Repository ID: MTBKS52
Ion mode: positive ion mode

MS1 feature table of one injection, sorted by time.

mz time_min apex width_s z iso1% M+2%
661.653 16.28 3.0e1 5 - - -
633.143 16.28 2.6e1 3 - - -
600.546 16.29 6.0e1 7 - - -
591.568 16.29 5.1e1 22 - - -
704.706 16.29 3.7e1 5 - - -
625.649 16.29 3.5e1 3 - - -
629.572 16.29 3.0e1 4 - - -
521.489 16.29 2.8e1 5 - - -
700.682 16.29 2.2e1 5 - - -
644.612 16.30 6.2e1 8 - - -
572.527 16.30 3.5e1 6 - - -
528.538 16.30 3.3e1 13 - - -
518.464 16.30 3.1e1 3 - - -
362.925 16.30 2.7e1 9 - - -
657.609 16.30 2.4e1 7 - - -
497.489 16.30 2.2e1 6 - - -
720.737 16.30 1.7e1 3 - - -
702.860 16.30 1.5e1 3 - - -
414.265 16.30 1.1e1 7 - - -
628.578 16.30 5.1e1 7 - - -
558.509 16.30 3.3e1 9 - - -
103.957 16.30 3.2e1 9 - - -
575.530 16.30 3.1e1 4 - - -
706.707 16.30 3.1e1 7 - - -
507.468 16.30 2.2e1 12 - - -
650.663 16.31 6.2e1 5 - - -
614.568 16.31 5.0e1 5 - - -
525.522 16.31 4.6e1 6 - - -
619.605 16.31 4.6e1 5 - - -
556.572 16.31 4.5e1 9 - - -
686.655 16.31 3.8e1 6 - - -
513.514 16.31 2.2e1 3 - - -
508.483 16.32 5.7e1 6 1 54 -
619.595 16.32 5.0e1 19 - - -
520.479 16.32 4.9e1 3 - - -
586.547 16.32 4.1e1 6 - - -
265.963 16.32 4.1e1 5 - - -
547.497 16.32 2.3e1 9 - - -
545.486 16.32 1.8e1 9 - - -
662.647 16.33 6.1e1 5 - - -
537.508 16.33 4.8e1 5 - - -
558.494 16.33 3.9e1 9 - - -
482.463 16.33 3.8e1 8 - - -
649.646 16.33 3.7e1 16 - - -
494.477 16.33 3.4e1 5 - - -
484.483 16.33 2.9e1 5 - - -
487.357 16.33 2.5e1 5 - - -
129.987 16.33 2.4e1 8 - - -
691.688 16.33 2.3e1 6 - - -
453.784 16.33 2.3e1 8 - - -
469.924 16.33 1.5e1 4 - - -
304.896 16.33 1.4e1 3 - - -
661.645 16.34 2.5e1 6 - - -
407.327 16.34 2.1e1 5 - - -
452.422 16.34 1.7e1 5 - - -
499.506 16.34 1.7e1 4 - - -
146.981 16.35 5.6e1 24 - - -
614.550 16.35 5.1e1 4 - - -
609.613 16.35 4.7e1 5 - - -
532.489 16.35 4.1e1 8 - - -
672.636 16.35 3.4e1 5 - - -
362.931 16.35 3.2e1 4 - - -
665.684 16.35 3.0e1 5 - - -
474.321 16.35 1.7e1 4 - - -
170.095 16.35 1.4e1 4 - - -
493.451 16.35 1.4e1 4 - - -
579.563 16.35 4.9e1 8 - - -
714.678 16.35 2.1e1 4 - - -
701.662 16.35 1.7e1 5 - - -
526.528 16.36 6.2e1 11 1 46 -
621.610 16.36 6.2e1 8 - - -
574.529 16.36 6.2e1 9 - - -
560.518 16.36 5.4e1 12 - - -
674.655 16.36 4.6e1 14 - - -
637.642 16.36 4.1e1 6 - - -
506.472 16.36 3.8e1 13 - - -
589.547 16.36 3.6e1 10 - - -
413.264 16.36 3.3e1 4 - - -
694.710 16.36 2.2e1 4 - - -
147.937 16.36 2.1e1 5 - - -
474.308 16.36 2.0e1 5 - - -
703.675 16.36 1.8e1 3 - - -
142.994 16.36 1.6e1 5 - - -
676.659 16.37 5.2e1 11 - - -
656.601 16.37 4.7e1 13 - - -
555.560 16.37 3.7e1 9 - - -
598.616 16.37 3.0e1 7 - - -
680.694 16.37 2.7e1 5 - - -
535.511 16.37 2.6e1 6 - - -
147.934 16.37 2.1e1 7 - - -
491.424 16.37 1.4e1 3 - - -
635.625 16.38 4.7e1 19 - - -
569.574 16.38 4.5e1 3 - - -
572.510 16.38 3.6e1 7 - - -
586.531 16.38 3.5e1 3 - - -
639.680 16.38 2.9e1 4 - - -
313.239 16.38 2.3e1 5 - - -
585.504 16.38 1.7e1 4 - - -
512.514 16.39 5.1e1 6 - - -
593.580 16.39 4.6e1 3 - - -
647.632 16.39 3.6e1 4 - - -
103.956 16.39 3.3e1 7 - - -
700.679 16.39 2.7e1 3 - - -
511.490 16.39 2.6e1 5 - - -
671.632 16.39 2.5e1 10 - - -
341.276 16.39 2.3e1 5 - - -
145.960 16.39 2.0e1 4 - - -
113.966 16.39 1.6e1 7 - - -
217.105 16.39 1.4e1 3 - - -
481.463 16.39 1.4e1 4 - - -
882.603 16.39 1.0e1 4 - - -
595.606 16.40 5.1e1 6 - - -
567.560 16.40 4.8e1 4 - - -
644.602 16.40 4.8e1 3 - - -
591.559 16.40 4.2e1 4 - - -
670.640 16.40 3.4e1 8 - - -
407.335 16.40 2.6e1 5 - - -
570.474 16.40 2.1e1 6 - - -
497.472 16.40 2.1e1 4 - - -
595.594 16.41 6.1e1 12 - - -
664.678 16.41 4.6e1 6 - - -
149.934 16.41 2.4e1 7 - - -
533.475 16.41 2.3e1 6 - - -
732.707 16.41 2.0e1 6 - - -
112.113 16.41 1.0e1 6 - - -
638.642 16.41 5.3e1 3 - - -
597.604 16.41 3.4e1 4 - - -
690.693 16.41 3.0e1 6 - - -
513.514 16.41 2.2e1 8 - - -
507.459 16.41 1.6e1 4 - - -
112.515 16.41 1.5e1 6 - - -
462.838 16.41 1.0e1 5 - - -
678.686 16.42 4.2e1 8 - - -
494.464 16.42 4.1e1 6 - - -
698.652 16.42 2.3e1 4 - - -
832.623 16.42 1.3e1 3 - - -
528.441 16.42 1.1e1 6 - - -
369.286 16.42 1.1e1 4 - - -
652.661 16.43 4.4e1 12 - - -
362.924 16.43 3.4e1 6 - - -
338.345 16.43 3.3e1 4 - - -
521.483 16.43 2.1e1 10 - - -
458.472 16.43 1.6e1 4 - - -
709.720 16.43 1.5e1 4 - - -
585.598 16.43 9.1e0 3 - - -
539.540 16.44 4.9e1 10 - - -
575.531 16.44 3.2e1 3 - - -
450.388 16.44 2.0e1 4 - - -
557.466 16.44 1.5e1 4 - - -
139.987 16.45 3.9e1 9 - - -
555.572 16.45 3.3e1 3 - - -
587.532 16.45 2.5e1 4 - - -
145.956 16.45 1.9e1 5 - - -
186.150 16.45 1.8e1 5 - - -
788.606 16.45 1.7e1 4 - - -
430.303 16.45 1.4e1 4 - - -
674.650 16.46 4.8e1 3 - - -
498.497 16.46 3.8e1 5 - - -
443.339 16.46 2.9e1 6 - - -
506.461 16.46 4.2e1 6 - - -
690.682 16.46 3.6e1 8 - - -
544.492 16.46 2.7e1 4 - - -
511.500 16.46 2.6e1 5 - - -
186.986 16.46 2.0e1 4 - - -
530.460 16.46 1.8e1 3 - - -
662.662 16.47 6.2e1 4 - - -
644.613 16.47 5.4e1 9 - - -
574.539 16.47 5.1e1 3 - - -
664.669 16.47 4.6e1 5 - - -
555.565 16.47 3.5e1 3 - - -
688.658 16.47 3.2e1 5 - - -
113.013 16.47 1.5e1 6 - - -
142.993 16.47 1.4e1 6 - - -
553.548 16.48 5.3e1 11 - - -
520.480 16.48 4.9e1 5 - - -
623.621 16.48 4.3e1 10 - - -
115.085 16.48 3.5e1 8 - - -
326.866 16.48 1.8e1 5 - - -
742.699 16.48 1.4e1 5 - - -
543.563 16.48 1.4e1 5 - - -
141.962 16.49 6.3e1 11 - - -
652.674 16.49 3.8e1 4 - - -
586.542 16.49 3.4e1 3 - - -
597.620 16.49 3.1e1 3 - - -
136.018 16.49 1.9e1 7 - - -
628.584 16.50 4.4e1 10 - - -
642.590 16.50 3.9e1 5 - - -
672.646 16.50 3.7e1 9 - - -
661.648 16.50 3.2e1 4 - - -
611.625 16.50 3.0e1 3 - - -
556.576 16.50 3.0e1 19 - - -
498.897 16.50 2.7e1 10 - - -
665.686 16.50 2.7e1 3 - - -
140.994 16.50 2.6e1 9 - - -
518.475 16.50 2.6e1 6 - - -
495.463 16.50 2.3e1 6 - - -
575.539 16.50 2.2e1 5 - - -
619.433 16.50 1.4e1 4 - - -
438.402 16.50 1.3e1 12 - - -
494.812 16.50 1.3e1 8 - - -
676.669 16.51 4.5e1 5 - - -
647.610 16.51 3.7e1 4 - - -
482.466 16.51 3.5e1 4 - - -
640.591 16.51 3.3e1 4 - - -
547.506 16.51 2.2e1 7 - - -
170.092 16.51 1.8e1 14 - - -
554.432 16.51 1.0e1 4 - - -
593.572 16.52 4.8e1 7 - - -
705.519 16.52 4.7e1 3 - - -
494.465 16.52 3.6e1 5 - - -
542.570 16.52 3.6e1 4 - - -
507.472 16.52 2.8e1 5 - - -
693.689 16.52 2.2e1 6 - - -
712.694 16.52 1.7e1 6 - - -
687.656 16.52 1.6e1 6 - - -
510.497 16.52 6.1e1 15 - - -
494.475 16.53 3.1e1 8 - - -
182.980 16.53 2.8e1 5 - - -
682.597 16.53 2.4e1 5 - - -
105.956 16.53 2.0e1 10 - - -
422.339 16.53 1.3e1 6 - - -
304.899 16.53 1.3e1 5 - - -
265.962 16.54 6.1e1 13 - - -
560.505 16.54 5.2e1 6 - - -
661.483 16.54 3.6e1 5 - - -
663.642 16.54 2.8e1 8 - - -
401.943 16.54 2.4e1 8 - - -
675.677 16.54 1.8e1 4 - - -
610.610 16.55 5.9e1 5 - - -
588.538 16.55 5.6e1 5 1 57 -
665.661 16.55 3.1e1 5 - - -
684.641 16.55 2.8e1 7 - - -
645.605 16.55 2.8e1 9 - - -
469.918 16.55 2.6e1 5 - - -
673.644 16.55 2.4e1 10 - - -
499.504 16.55 1.7e1 6 - - -
571.603 16.55 1.4e1 6 - - -
636.637 16.56 6.1e1 9 - - -
581.581 16.56 5.5e1 8 - - -
674.659 16.56 5.0e1 7 - - -
579.566 16.56 4.4e1 4 - - -
613.195 16.56 2.2e1 5 - - -
514.544 16.56 1.9e1 6 - - -
430.917 16.57 6.1e1 5 - - -
512.511 16.57 5.1e1 12 - - -
546.507 16.57 4.6e1 7 - - -
617.457 16.57 4.3e1 3 - - -
569.575 16.57 4.2e1 6 - - -
586.531 16.57 3.5e1 8 - - -
484.478 16.57 3.4e1 5 - - -
542.555 16.57 2.1e1 5 - - -
593.581 16.57 5.5e1 23 - - -
624.196 16.57 4.1e1 5 - - -
563.536 16.57 3.5e1 6 - - -
186.980 16.57 1.5e1 4 - - -
111.517 16.57 1.2e1 5 - - -
672.631 16.58 4.0e1 3 - - -
611.617 16.58 2.8e1 5 - - -
355.275 16.58 2.5e1 4 - - -
679.687 16.58 2.1e1 3 - - -
639.663 16.58 1.9e1 7 - - -
504.462 16.58 1.8e1 4 - - -
694.722 16.58 1.8e1 4 - - -
754.723 16.58 1.4e1 6 - - -
558.501 16.59 3.7e1 9 - - -
498.493 16.59 3.6e1 7 - - -
103.957 16.59 3.4e1 17 - - -
651.656 16.59 3.4e1 9 - - -
634.872 16.59 2.8e1 7 - - -
575.417 16.59 2.0e1 5 - - -
630.598 16.60 5.8e1 4 - - -
399.309 16.60 3.4e1 10 - - -
528.548 16.60 2.7e1 8 - - -
714.672 16.60 2.1e1 5 - - -
557.467 16.60 1.5e1 5 - - -
112.114 16.60 1.0e1 7 - - -
526.532 16.61 6.0e1 11 - - -
588.547 16.61 5.3e1 9 - - -
642.589 16.61 4.2e1 5 - - -
494.460 16.61 3.5e1 5 - - -
561.511 16.61 3.0e1 3 - - -
698.648 16.61 2.3e1 3 - - -
149.926 16.61 1.4e1 3 - - -
454.445 16.61 1.2e1 8 - - -
574.526 16.62 5.4e1 8 - - -
637.648 16.62 3.4e1 7 - - -
555.571 16.62 2.8e1 5 - - -
584.615 16.62 2.2e1 4 - - -
838.834 16.62 1.7e1 6 - - -
537.910 16.62 1.4e1 4 - - -
223.990 16.62 1.3e1 4 - - -
479.446 16.62 9.1e0 6 - - -
579.558 16.63 5.2e1 7 - - -
621.611 16.63 4.9e1 12 - - -
617.589 16.63 3.0e1 6 - - -
549.511 16.63 3.2e1 7 - - -
539.540 16.63 3.0e1 5 - - -
680.709 16.63 2.2e1 6 - - -
136.021 16.63 1.8e1 4 - - -
398.329 16.63 1.3e1 5 - - -
540.547 16.64 5.6e1 5 - - -
664.662 16.64 4.2e1 8 - - -
652.672 16.64 3.9e1 16 - - -
629.587 16.64 2.8e1 3 - - -
690.696 16.64 2.8e1 6 - - -
651.648 16.64 2.5e1 4 - - -
696.633 16.64 1.7e1 5 - - -
515.526 16.64 1.2e1 4 - - -
522.496 16.65 5.2e1 3 - - -
494.472 16.65 3.7e1 3 - - -
531.391 16.65 3.6e1 4 - - -
514.531 16.65 3.0e1 4 - - -
649.649 16.65 2.7e1 5 - - -
700.651 16.65 2.7e1 5 - - -
102.127 16.65 1.0e1 5 - - -
661.649 16.66 3.4e1 4 - - -
626.548 16.66 2.3e1 9 - - -
102.085 16.66 2.3e1 5 - - -
470.458 16.66 2.2e1 4 - - -
665.676 16.66 2.2e1 5 - - -
713.665 16.66 1.0e1 7 - - -
546.497 16.67 4.4e1 6 - - -
498.899 16.67 4.1e1 7 - - -
686.661 16.67 3.8e1 9 - - -
535.499 16.67 3.2e1 21 - - -
167.035 16.67 3.1e1 6 - - -
537.508 16.67 2.7e1 4 - - -
734.771 16.67 2.5e1 7 - - -
702.862 16.67 2.4e1 12 - - -
357.263 16.67 1.9e1 6 - - -
627.562 16.67 1.8e1 4 - - -
653.686 16.67 1.5e1 4 - - -
279.159 16.68 4.2e1 3 - - -
563.530 16.68 2.9e1 4 - - -
518.467 16.68 2.1e1 3 - - -
186.148 16.68 2.0e1 7 - - -
170.095 16.68 1.6e1 4 - - -
536.874 16.68 9.9e0 6 - - -
588.555 16.68 5.8e1 5 - - -
523.496 16.68 3.0e1 4 - - -
482.460 16.68 2.9e1 4 - - -
480.451 16.68 2.7e1 7 - - -
605.886 16.68 2.0e1 4 - - -
783.577 16.69 5.3e1 4 - - -
522.508 16.69 5.0e1 3 - - -
371.317 16.69 4.3e1 5 - - -
520.488 16.69 4.2e1 5 - - -
469.914 16.69 3.0e1 6 - - -
684.625 16.69 2.7e1 3 - - -
141.959 16.69 2.5e1 9 - - -
838.808 16.69 1.3e1 3 - - -
605.580 16.70 4.8e1 21 - - -
664.677 16.70 4.6e1 5 - - -
600.549 16.70 3.7e1 3 - - -
663.662 16.70 3.2e1 5 - - -
675.667 16.70 1.9e1 4 - - -
513.523 16.70 1.4e1 4 - - -
143.957 16.70 1.4e1 5 - - -
1006.725 16.70 1.1e1 5 - - -
496.484 16.71 4.3e1 24 - - -
688.666 16.71 4.1e1 8 - - -
659.614 16.71 2.5e1 5 - - -
149.931 16.71 2.0e1 14 - - -
110.018 16.71 1.4e1 3 - - -
666.834 16.71 1.3e1 6 - - -
540.544 16.72 5.8e1 10 - - -
581.575 16.72 5.4e1 9 - - -
616.574 16.72 5.3e1 5 - - -
577.548 16.72 3.9e1 13 - - -
566.892 16.72 3.5e1 13 - - -
634.868 16.72 3.4e1 3 - - -
654.605 16.72 3.0e1 3 - - -
696.644 16.72 2.2e1 4 - - -
147.932 16.72 1.8e1 5 - - -
710.645 16.72 1.3e1 8 - - -
449.365 16.72 1.2e1 5 - - -
467.433 16.72 1.1e1 5 - - -
588.541 16.73 5.2e1 7 - - -
628.572 16.73 4.1e1 14 - - -
470.475 16.73 1.8e1 5 - - -
502.435 16.73 1.6e1 6 - - -
112.109 16.73 1.0e1 5 - - -
551.541 16.74 3.4e1 5 - - -
612.627 16.74 2.9e1 3 - - -
492.450 16.74 2.3e1 5 - - -
407.337 16.74 1.9e1 4 - - -
744.731 16.74 1.2e1 4 - - -
498.894 16.74 3.7e1 9 2 32 -
639.646 16.74 3.5e1 4 - - -
509.477 16.74 2.0e1 5 - - -
313.228 16.74 1.8e1 6 - - -
486.493 16.74 1.8e1 4 - - -
447.906 16.74 1.1e1 3 - - -
548.508 16.75 5.7e1 6 - - -
621.621 16.75 4.6e1 3 - - -
508.485 16.75 4.6e1 23 - - -
551.524 16.75 3.7e1 5 - - -
539.531 16.75 3.5e1 16 - - -
537.520 16.75 3.1e1 7 - - -
542.554 16.75 2.5e1 5 - - -
